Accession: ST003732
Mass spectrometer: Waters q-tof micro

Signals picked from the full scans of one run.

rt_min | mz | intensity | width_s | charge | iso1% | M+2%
3.76 | 756.557 | 9.0e5 | 4 | 1 | 44 | 12
3.76 | 692.525 | 1.3e4 | 4 | 1 | 44 | -
3.77 | 778.538 | 5.6e4 | 10 | 1 | 47 | -
3.77 | 701.562 | 2.9e4 | 3 | - | - | -
3.78 | 794.514 | 1.6e4 | 8 | 1 | 50 | 27
3.79 | 738.511 | 2.0e4 | 3 | 1 | 50 | -
3.79 | 802.539 | 2.3e4 | 3 | 1 | 49 | 17
3.83 | 828.554 | 2.0e4 | 8 | - | - | -
3.85 | 882.603 | 3.4e4 | 3 | 1 | 61 | 19
3.87 | 856.586 | 2.2e4 | 5 | 1 | 52 | -
3.87 | 692.523 | 1.4e5 | 3 | 1 | 41 | 10
3.87 | 689.559 | 7.0e4 | 3 | 1 | 41 | 11
3.87 | 339.290 | 1.3e4 | 4 | - | - | -
3.88 | 887.565 | 1.4e4 | 4 | 1 | 58 | 20
3.88 | 627.535 | 3.4e4 | 4 | 1 | 47 | 14
3.89 | 859.604 | 1.4e4 | 3 | 1 | 34 | -
3.89 | 613.521 | 1.3e4 | 3 | 1 | 50 | 11
3.90 | 782.570 | 4.9e5 | 5 | 1 | 46 | -
3.90 | 804.553 | 3.9e4 | 5 | 1 | 47 | -
3.90 | 820.525 | 1.4e4 | 5 | 1 | 52 | 25
3.91 | 768.554 | 5.2e4 | 3 | 1 | 48 | 14
3.91 | 714.510 | 1.7e4 | 7 | 1 | 42 | 12
3.92 | 718.539 | 3.8e5 | 3 | 1 | 41 | 11
3.92 | 664.527 | 1.5e5 | 3 | 1 | 40 | 9
3.92 | 740.523 | 3.2e4 | 3 | 1 | 42 | -
3.92 | 686.510 | 1.4e4 | 2 | 1 | 43 | -
3.94 | 794.569 | 9.3e4 | 4 | 1 | 49 | 14
3.94 | 738.508 | 3.2e4 | 3 | 1 | 45 | -
3.94 | 820.583 | 2.5e4 | 6 | 1 | 56 | 18
3.95 | 1194.820 | 8.3e4 | 2 | 1 | 82 | 35
3.95 | 741.555 | 1.3e4 | 2 | - | - | -
3.96 | 744.554 | 4.0e5 | 4 | 1 | 43 | 12
3.96 | 740.551 | 2.9e4 | 2 | - | - | -
3.96 | 703.575 | 1.5e4 | 3 | 1 | 42 | 11
3.97 | 764.525 | 6.4e4 | 5 | 1 | 46 | -
3.99 | 690.544 | 5.3e4 | 4 | 1 | 41 | 14
3.99 | 766.558 | 4.5e4 | 3 | 1 | 47 | -
4.00 | 716.559 | 3.8e4 | 3 | 1 | 44 | -
4.00 | 840.555 | 2.1e4 | 2 | 1 | 49 | 22
4.00 | 911.565 | 1.5e4 | 3 | 1 | 58 | -
